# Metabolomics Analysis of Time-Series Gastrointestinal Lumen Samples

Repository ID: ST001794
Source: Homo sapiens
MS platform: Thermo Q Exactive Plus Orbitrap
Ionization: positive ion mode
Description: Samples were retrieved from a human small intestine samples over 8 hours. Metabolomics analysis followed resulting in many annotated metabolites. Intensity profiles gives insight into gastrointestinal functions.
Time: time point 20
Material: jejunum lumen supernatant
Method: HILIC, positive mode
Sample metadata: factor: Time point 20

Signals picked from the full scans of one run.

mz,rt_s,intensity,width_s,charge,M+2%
111.092,751,1.4e6,3,-,-
75.100,751,1.1e6,4,-,-
214.036,751,4.2e5,8,-,-
214.150,752,5.8e5,8,-,-
80.948,752,1.6e5,12,-,-
84.960,752,5.0e5,28,-,-
102.128,753,2.2e6,8,-,-
88.112,753,6.3e5,6,-,-
185.165,753,2.2e5,97,-,-
116.107,753,7.1e5,8,-,-
115.123,753,5.6e5,14,-,-
117.139,753,2.7e5,16,-,-
111.092,754,1.5e6,2,-,-
214.031,755,5.7e5,6,-,-
77.039,755,2.0e6,2,1,-
122.097,756,1.0e6,12,-,-
111.092,757,1.4e6,2,-,-
214.033,757,7.2e5,23,-,-
214.150,758,5.5e5,5,-,-
74.099,758,1.9e5,3,-,-
75.100,759,1.2e6,6,-,-
111.092,760,1.4e6,2,-,-
214.148,760,6.9e5,14,-,-
214.036,760,4.0e5,5,-,-
102.128,761,2.1e6,3,-,-
111.092,761,1.4e6,3,1,-
142.004,761,2.2e5,6,-,-
169.171,761,2.0e5,43,-,-
214.068,761,1.8e5,10,-,-
60.045,762,8.2e5,3,1,-
214.113,762,1.8e5,1,-,-
74.109,762,1.7e5,7,-,-
75.100,763,1.1e6,3,-,-
88.112,763,5.9e5,3,-,-
114.111,763,2.4e5,39,-,-
118.066,764,2.0e6,3,-,-
77.039,764,1.9e6,12,1,-
118.087,764,1.8e6,9,-,-
115.123,764,5.9e5,39,-,-
494.813,764,2.0e5,38,-,-
